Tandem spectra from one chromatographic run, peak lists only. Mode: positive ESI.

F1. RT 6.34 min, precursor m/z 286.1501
peak 69.0728 / 3; peak 115.0569 / 22; peak 135.0473 / 36; peak 136.0517 / 6; peak 143.0518 / 20; peak 146.1034 / 4; peak 151.1001 / 6; peak 159.0454 / 4; peak 171.0486 / 23; peak 172.1148 / 5; peak 173.0622 / 8; peak 200.1432 / 5; peak 201.0595 / 100; peak 202.0599 / 10; peak 286.1488 / 17

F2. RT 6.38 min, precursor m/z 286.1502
peak 115.0560 / 12; peak 117.0733 / 3; peak 125.0993 / 4; peak 135.0453 / 35; peak 138.0959 / 5; peak 143.0521 / 25; peak 151.1028 / 3; peak 151.1505 / 3; peak 159.0468 / 5; peak 171.0486 / 17; peak 171.1044 / 3; peak 172.0511 / 4; peak 173.0646 / 10; peak 195.1419 / 8; peak 200.1465 / 7; peak 201.0583 / 100; peak 202.0625 / 10; peak 286.1508 / 12

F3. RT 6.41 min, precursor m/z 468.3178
peak 86.0988 / 3; peak 104.1095 / 20; peak 125.0024 / 5; peak 184.0774 / 100; peak 185.0803 / 7; peak 258.1159 / 3; peak 285.2473 / 7; peak 450.3065 / 5; peak 468.3194 / 19

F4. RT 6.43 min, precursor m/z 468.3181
peak 86.0984 / 5; peak 104.1098 / 22; peak 125.0014 / 8; peak 184.0775 / 100; peak 185.0807 / 9; peak 258.1166 / 2; peak 285.2496 / 8; peak 450.3091 / 5; peak 468.3200 / 20

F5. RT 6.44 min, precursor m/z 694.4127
peak 85.0317 / 3; peak 91.0412 / 5; peak 107.0876 / 2; peak 109.1018 / 4; peak 121.1025 / 4; peak 123.1183 / 3; peak 127.0412 / 2; peak 131.0887 / 3; peak 135.1196 / 11; peak 137.1314 / 4; peak 145.0539 / 7; peak 145.1011 / 3; peak 147.1218 / 4; peak 149.1367 / 8; peak 153.1315 / 2; peak 159.1218 / 4; peak 161.1395 / 4; peak 163.0613 / 7; peak 163.1504 / 9; peak 173.1379 / 5; peak 177.1668 / 2; peak 187.1545 / 2; peak 205.1644 / 3; peak 233.2307 / 3; peak 243.2154 / 23; peak 244.2185 / 7; peak 261.2267 / 100; peak 262.2295 / 19; peak 279.2350 / 5; peak 335.2651 / 15; peak 336.2672 / 5; peak 353.2757 / 40; peak 354.2802 / 9; peak 358.1689 / 5; peak 537.3121 / 8

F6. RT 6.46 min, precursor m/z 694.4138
peak 81.0732 / 4; peak 91.0422 / 8; peak 107.0890 / 5; peak 109.1051 / 4; peak 121.1041 / 12; peak 123.1204 / 6; peak 135.1171 / 10; peak 137.1363 / 8; peak 145.0510 / 7; peak 147.1192 / 5; peak 149.1351 / 9; peak 159.1228 / 8; peak 161.1355 / 4; peak 163.0655 / 15; peak 163.1501 / 5; peak 173.1351 / 10; peak 177.1673 / 5; peak 243.2159 / 23; peak 244.2185 / 5; peak 261.2268 / 100; peak 262.2291 / 25; peak 279.2380 / 4; peak 335.2342 / 7; peak 335.2685 / 10; peak 336.2679 / 6; peak 353.2759 / 39; peak 354.2737 / 7; peak 471.1903 / 4; peak 520.2527 / 5; peak 537.3113 / 7; peak 538.3260 / 4; peak 692.4255 / 3

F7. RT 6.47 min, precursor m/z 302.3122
peak 88.0797 / 10; peak 106.0934 / 5; peak 282.2917 / 5; peak 284.3007 / 18; peak 285.3108 / 6; peak 302.3124 / 100

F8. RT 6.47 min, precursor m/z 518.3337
peak 104.1102 / 11; peak 125.0032 / 7; peak 167.9833 / 3; peak 184.0775 / 100; peak 185.0806 / 3; peak 335.2622 / 2; peak 459.1959 / 8; peak 500.3184 / 3; peak 518.3334 / 16

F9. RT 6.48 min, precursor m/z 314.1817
peak 103.0569 / 23; peak 104.0606 / 2; peak 112.0778 / 2; peak 131.0519 / 100; peak 132.0555 / 10; peak 135.0468 / 6; peak 138.0944 / 21; peak 153.1177 / 2; peak 161.0632 / 26; peak 162.0650 / 3; peak 201.0962 / 2; peak 268.2689 / 4; peak 314.1808 / 13

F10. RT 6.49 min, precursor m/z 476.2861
peak 79.0587 / 2; peak 93.0706 / 2; peak 95.0875 / 5; peak 98.9865 / 2; peak 105.0728 / 3; peak 107.0880 / 3; peak 109.1042 / 5; peak 119.0884 / 6; peak 121.1026 / 4; peak 124.0195 / 2; peak 131.0887 / 2; peak 133.1042 / 6; peak 135.1214 / 5; peak 147.1206 / 3; peak 161.1393 / 3; peak 173.0247 / 4; peak 184.0768 / 3; peak 216.0643 / 4; peak 261.2290 / 3; peak 304.2704 / 21; peak 305.2746 / 6; peak 306.2857 / 47; peak 307.2900 / 4; peak 317.2531 / 3; peak 335.2641 / 100; peak 336.2684 / 23; peak 337.2721 / 5

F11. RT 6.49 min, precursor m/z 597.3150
peak 83.0877 / 3; peak 95.0880 / 5; peak 104.1077 / 8; peak 109.1055 / 5; peak 121.1054 / 3; peak 147.1215 / 4; peak 286.1484 / 9; peak 314.1777 / 5; peak 337.2339 / 3; peak 337.2805 / 100; peak 338.2837 / 18; peak 481.2429 / 37; peak 482.2477 / 10; peak 540.3187 / 25; peak 541.3165 / 6

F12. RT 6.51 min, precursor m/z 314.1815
peak 103.0573 / 16; peak 112.0790 / 9; peak 131.0518 / 79; peak 132.0556 / 8; peak 135.0468 / 6; peak 138.0943 / 18; peak 141.0729 / 82; peak 142.0765 / 10; peak 149.0637 / 5; peak 151.1013 / 2; peak 152.1109 / 2; peak 159.0479 / 5; peak 161.0635 / 23; peak 164.1101 / 4; peak 169.0684 / 100; peak 170.0717 / 13; peak 171.0811 / 2; peak 185.0593 / 2; peak 197.0637 / 30; peak 198.0675 / 4; peak 199.0794 / 25; peak 200.0827 / 3; peak 227.0750 / 60; peak 228.0789 / 9; peak 268.2694 / 3; peak 312.1671 / 4; peak 314.1807 / 6

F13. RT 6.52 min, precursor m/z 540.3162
peak 86.0988 / 3; peak 104.1097 / 27; peak 146.9854 / 17; peak 184.0785 / 3; peak 335.2654 / 9; peak 336.2661 / 3; peak 437.2087 / 2; peak 481.2411 / 100; peak 482.2456 / 27; peak 483.2483 / 4; peak 500.3287 / 3; peak 540.3187 / 15

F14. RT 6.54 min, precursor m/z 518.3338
peak 86.0987 / 3; peak 104.1098 / 19; peak 125.0024 / 7; peak 184.0772 / 100; peak 185.0808 / 7; peak 258.1150 / 3; peak 335.2658 / 3; peak 500.3216 / 4; peak 518.3331 / 21

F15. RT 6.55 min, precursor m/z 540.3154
peak 104.1085 / 18; peak 105.1155 / 5; peak 146.9840 / 22; peak 184.0764 / 5; peak 272.1336 / 6; peak 335.2591 / 11; peak 437.2179 / 6; peak 481.2384 / 100; peak 482.2473 / 22; peak 540.3201 / 13

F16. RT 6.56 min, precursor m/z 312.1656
peak 103.0570 / 6; peak 112.0776 / 8; peak 115.0571 / 3; peak 131.0518 / 22; peak 132.0558 / 3; peak 135.0460 / 2; peak 138.0941 / 7; peak 141.0730 / 82; peak 142.0759 / 10; peak 159.0484 / 4; peak 161.0626 / 6; peak 164.1117 / 3; peak 169.0684 / 100; peak 170.0712 / 15; peak 187.0810 / 3; peak 197.0636 / 28; peak 198.0674 / 5; peak 199.0799 / 26; peak 200.0833 / 3; peak 227.0747 / 54; peak 228.0784 / 6; peak 312.1671 / 3

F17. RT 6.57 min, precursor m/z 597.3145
peak 95.0879 / 3; peak 98.9867 / 5; peak 109.1036 / 2; peak 121.1042 / 2; peak 123.1187 / 2; peak 155.0143 / 12; peak 173.0246 / 5; peak 245.2317 / 2; peak 261.0419 / 5; peak 263.2422 / 8; peak 335.0791 / 5; peak 337.2803 / 100; peak 338.2840 / 25; peak 339.2861 / 3

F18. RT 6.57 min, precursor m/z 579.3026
peak 95.0874 / 8; peak 98.9878 / 16; peak 109.1030 / 4; peak 121.0999 / 3; peak 123.1190 / 8; peak 137.1388 / 4; peak 149.1384 / 7; peak 151.1501 / 6; peak 155.0135 / 100; peak 156.0156 / 3; peak 161.1365 / 7; peak 175.1530 / 4; peak 222.1869 / 12; peak 227.0754 / 6; peak 243.0307 / 4; peak 245.2320 / 12; peak 246.2357 / 4; peak 263.2415 / 21; peak 264.2458 / 7; peak 312.1631 / 15; peak 313.1698 / 4; peak 317.0676 / 7; peak 333.2117 / 3; peak 337.2799 / 35; peak 338.2836 / 3; peak 425.3047 / 5; peak 473.2070 / 5

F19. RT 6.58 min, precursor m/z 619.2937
peak 176.9952 / 3; peak 203.0579 / 5; peak 227.0741 / 7; peak 265.0143 / 8; peak 283.0249 / 26; peak 284.0258 / 3; peak 289.9470 / 4; peak 291.9459 / 3; peak 292.9305 / 3; peak 312.1632 / 14; peak 331.9609 / 9; peak 337.2810 / 19; peak 338.2831 / 7; peak 351.9683 / 7; peak 353.9636 / 3; peak 357.0632 / 3; peak 373.9681 / 3; peak 377.2725 / 4; peak 393.9778 / 17; peak 395.9752 / 4; peak 413.9833 / 10; peak 415.9807 / 11; peak 416.9677 / 3; peak 439.2300 / 19; peak 440.2312 / 4; peak 455.9960 / 14; peak 457.2422 / 9; peak 457.9941 / 4; peak 458.2469 / 3; peak 476.0032 / 22; peak 477.9978 / 36; peak 540.0151 / 100; peak 541.0181 / 9; peak 558.0273 / 31; peak 601.2863 / 3; peak 619.2956 / 49

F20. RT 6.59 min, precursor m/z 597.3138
peak 95.0885 / 3; peak 98.9869 / 4; peak 121.1045 / 2; peak 155.0136 / 12; peak 173.0251 / 5; peak 245.2316 / 2; peak 261.0425 / 4; peak 263.2435 / 7; peak 264.2465 / 2; peak 317.0692 / 2; peak 335.0786 / 3; peak 337.2804 / 100; peak 338.2839 / 25; peak 339.2860 / 2

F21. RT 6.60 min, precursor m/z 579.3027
peak 95.0887 / 5; peak 98.9858 / 13; peak 109.1057 / 11; peak 123.1113 / 5; peak 147.1179 / 5; peak 149.1363 / 9; peak 151.1509 / 5; peak 155.0132 / 100; peak 163.1531 / 7; peak 222.1888 / 23; peak 223.1924 / 4; peak 227.0747 / 9; peak 228.0795 / 5; peak 245.2313 / 11; peak 263.2406 / 24; peak 264.2433 / 7; peak 312.1669 / 20; peak 313.1694 / 5; peak 317.0686 / 11; peak 333.2176 / 5; peak 334.1505 / 7; peak 337.2801 / 36; peak 338.2739 / 7

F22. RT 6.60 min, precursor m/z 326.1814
peak 95.0526 / 3; peak 98.0622 / 48; peak 99.0660 / 2; peak 103.0567 / 20; peak 124.0785 / 5; peak 131.0521 / 100; peak 132.0561 / 11; peak 135.0455 / 5; peak 136.0791 / 6; peak 137.0861 / 2; peak 150.0942 / 30; peak 151.0995 / 4; peak 161.0631 / 30; peak 164.1103 / 5; peak 165.1183 / 53; peak 166.1216 / 5; peak 326.1821 / 18

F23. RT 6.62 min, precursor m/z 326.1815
peak 98.0627 / 46; peak 103.0568 / 20; peak 104.0599 / 2; peak 124.0780 / 5; peak 131.0520 / 100; peak 132.0550 / 9; peak 135.0466 / 3; peak 136.0786 / 3; peak 137.0860 / 4; peak 150.0939 / 36; peak 151.0986 / 3; peak 161.0631 / 30; peak 164.1113 / 5; peak 165.1183 / 52; peak 166.1225 / 5; peak 326.1813 / 15

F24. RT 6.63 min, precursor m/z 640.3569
peak 98.0630 / 3; peak 112.0782 / 6; peak 122.0629 / 8; peak 140.0748 / 8; peak 152.0740 / 17; peak 161.0623 / 3; peak 165.1178 / 7; peak 170.0843 / 6; peak 188.0960 / 53; peak 189.0998 / 5; peak 206.1064 / 11; peak 220.0411 / 8; peak 227.0744 / 13; peak 228.0783 / 3; peak 250.0564 / 2; peak 294.0796 / 10; peak 312.1660 / 22; peak 313.1674 / 6; peak 326.1810 / 33; peak 327.1852 / 7; peak 337.2097 / 2; peak 337.2802 / 100; peak 338.2840 / 24; peak 339.2859 / 3; peak 538.3016 / 13; peak 539.3104 / 5; peak 556.3135 / 48; peak 557.3168 / 15; peak 558.3184 / 2; peak 568.3101 / 2; peak 586.3215 / 8; peak 587.3254 / 2; peak 604.3329 / 9; peak 605.3389 / 3; peak 622.3491 / 3; peak 640.3563 / 3

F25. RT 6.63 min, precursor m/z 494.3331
peak 86.0985 / 3; peak 104.1103 / 15; peak 125.0008 / 6; peak 184.0771 / 100; peak 185.0802 / 5; peak 311.2635 / 6; peak 476.3289 / 4; peak 494.3344 / 21

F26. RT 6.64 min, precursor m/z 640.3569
peak 98.0639 / 2; peak 106.0671 / 2; peak 122.0623 / 9; peak 134.0627 / 3; peak 140.0743 / 11; peak 152.0740 / 15; peak 170.0857 / 8; peak 188.0949 / 50; peak 189.0977 / 4; peak 206.1047 / 11; peak 220.0417 / 7; peak 227.0749 / 4; peak 276.0689 / 3; peak 294.0788 / 9; peak 312.1629 / 7; peak 326.1799 / 15; peak 327.1863 / 3; peak 337.2008 / 2; peak 337.2803 / 100; peak 338.2849 / 27; peak 339.2885 / 3; peak 478.3019 / 2; peak 538.3018 / 18; peak 539.3088 / 6; peak 556.3129 / 45; peak 557.3187 / 16; peak 558.3192 / 3; peak 568.3113 / 4; peak 586.3258 / 6; peak 604.3367 / 6; peak 605.3409 / 2; peak 622.3438 / 3; peak 640.3572 / 2

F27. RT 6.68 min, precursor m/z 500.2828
peak 120.9681 / 21; peak 164.0120 / 28; peak 182.0222 / 4; peak 195.0068 / 6; peak 337.2801 / 100; peak 338.2839 / 27; peak 359.2646 / 8; peak 361.2801 / 10; peak 457.2402 / 39; peak 458.2401 / 8; peak 500.2886 / 6

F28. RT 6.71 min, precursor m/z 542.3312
peak 86.0981 / 5; peak 95.0881 / 3; peak 109.1042 / 4; peak 146.9850 / 100; peak 147.1192 / 2; peak 147.9908 / 3; peak 164.9960 / 6; peak 184.0755 / 3; peak 240.1056 / 4; peak 263.2400 / 3; peak 337.2808 / 87; peak 338.2841 / 19; peak 359.2621 / 7; peak 473.2054 / 3; peak 483.2570 / 71; peak 484.2600 / 23; peak 485.2647 / 3; peak 542.3327 / 34

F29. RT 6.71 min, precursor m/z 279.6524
peak 79.0584 / 9; peak 86.1001 / 20; peak 98.9884 / 12; peak 104.1106 / 22; peak 105.0524 / 7; peak 112.9945 / 10; peak 121.1073 / 8; peak 125.0033 / 59; peak 128.9910 / 7; peak 131.0040 / 16; peak 135.1208 / 7; peak 154.9471 / 16; peak 162.9535 / 7; peak 167.0282 / 7; peak 172.9570 / 9; peak 180.9607 / 25; peak 181.0294 / 9; peak 184.0760 / 100; peak 190.9670 / 12; peak 198.9709 / 24; peak 216.9831 / 14; peak 217.9958 / 8; peak 240.1019 / 28

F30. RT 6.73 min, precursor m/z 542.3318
peak 86.0994 / 4; peak 97.1038 / 2; peak 109.1036 / 2; peak 135.1200 / 3; peak 146.9459 / 2; peak 146.9849 / 100; peak 147.9892 / 2; peak 164.9937 / 6; peak 175.1528 / 3; peak 184.0770 / 18; peak 240.1060 / 5; peak 263.2464 / 2; peak 337.2804 / 69; peak 338.2855 / 20; peak 339.2856 / 3; peak 359.2610 / 6; peak 360.2678 / 2; peak 483.2560 / 71; peak 484.2628 / 18; peak 485.2661 / 3; peak 539.8271 / 3; peak 542.3321 / 30

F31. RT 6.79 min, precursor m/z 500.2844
peak 120.9689 / 8; peak 195.0104 / 11; peak 337.2805 / 20; peak 338.2759 / 3; peak 361.2856 / 3; peak 377.2725 / 9; peak 439.2263 / 13; peak 440.2354 / 3; peak 457.1799 / 4; peak 457.2411 / 100; peak 458.2438 / 26; peak 459.2453 / 4; peak 473.2076 / 11; peak 474.2107 / 6; peak 500.2784 / 9

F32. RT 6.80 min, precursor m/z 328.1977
peak 103.0571 / 20; peak 131.0522 / 100; peak 132.0562 / 10; peak 135.0471 / 6; peak 152.1106 / 4; peak 161.0634 / 32; peak 162.0668 / 2; peak 167.1340 / 7; peak 328.1970 / 4

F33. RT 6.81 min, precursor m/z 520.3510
peak 86.0992 / 4; peak 104.1100 / 22; peak 125.0030 / 7; peak 184.0779 / 100; peak 185.0810 / 7; peak 258.1161 / 3; peak 337.2816 / 4; peak 502.3400 / 5; peak 520.3510 / 24

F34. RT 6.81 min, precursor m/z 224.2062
peak 67.0571 / 6; peak 69.0723 / 3; peak 70.0675 / 2; peak 79.0574 / 5; peak 81.0363 / 20; peak 81.0728 / 16; peak 83.0497 / 3; peak 83.0896 / 3; peak 84.0464 / 6; peak 91.0583 / 3; peak 93.0739 / 2; peak 95.0523 / 15; peak 95.0880 / 3; peak 98.0629 / 30; peak 99.0684 / 3; peak 100.1140 / 7; peak 105.0731 / 5; peak 106.0691 / 3; peak 107.0903 / 7; peak 109.0683 / 8; peak 109.1043 / 12; peak 112.0786 / 9; peak 123.1202 / 7; peak 124.1170 / 2; peak 126.0943 / 13; peak 126.1303 / 4; peak 131.0855 / 2; peak 133.1039 / 6; peak 141.1173 / 2; peak 150.1296 / 6; peak 151.1158 / 23; peak 152.1118 / 5; peak 154.1256 / 11; peak 168.1423 / 57; peak 169.1459 / 5; peak 224.2060 / 100

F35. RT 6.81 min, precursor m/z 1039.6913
peak 104.1100 / 7; peak 184.0779 / 13; peak 502.3402 / 4; peak 520.3514 / 100; peak 521.3545 / 27; peak 522.3567 / 5; peak 1039.6924 / 19

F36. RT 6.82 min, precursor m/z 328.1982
peak 103.0570 / 22; peak 131.0524 / 100; peak 132.0557 / 8; peak 135.0470 / 4; peak 152.1107 / 5; peak 161.0633 / 24; peak 167.1350 / 6; peak 328.1982 / 3

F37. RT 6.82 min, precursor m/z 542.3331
peak 86.0990 / 4; peak 104.1100 / 28; peak 146.9849 / 15; peak 184.0774 / 3; peak 337.2123 / 2; peak 337.2803 / 10; peak 338.2856 / 3; peak 439.2316 / 2; peak 473.2079 / 3; peak 483.2584 / 100; peak 484.2622 / 28; peak 485.2663 / 5; peak 502.3383 / 3; peak 539.3248 / 2; peak 542.3333 / 18

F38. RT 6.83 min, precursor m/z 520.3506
peak 86.0993 / 4; peak 104.1099 / 22; peak 125.0029 / 7; peak 184.0777 / 100; peak 185.0809 / 7; peak 258.1159 / 3; peak 337.2814 / 4; peak 502.3397 / 5; peak 520.3506 / 22

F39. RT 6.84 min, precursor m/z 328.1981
peak 103.0570 / 22; peak 104.0600 / 2; peak 131.0521 / 100; peak 132.0547 / 8; peak 135.0471 / 3; peak 152.1105 / 5; peak 161.0638 / 25; peak 167.1340 / 7; peak 328.1972 / 2

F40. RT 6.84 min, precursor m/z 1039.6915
peak 104.1099 / 8; peak 184.0778 / 15; peak 502.3405 / 4; peak 520.3508 / 100; peak 521.3542 / 28; peak 522.3566 / 5; peak 1039.6906 / 15

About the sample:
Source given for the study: food metagenome
Instrument: maXis
Study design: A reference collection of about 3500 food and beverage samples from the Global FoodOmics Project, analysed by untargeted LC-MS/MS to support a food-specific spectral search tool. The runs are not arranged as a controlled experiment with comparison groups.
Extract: ethanol
Material: food and beverage
Method: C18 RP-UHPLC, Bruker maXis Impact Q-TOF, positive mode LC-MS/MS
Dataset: Global Foodomics dataset 3500
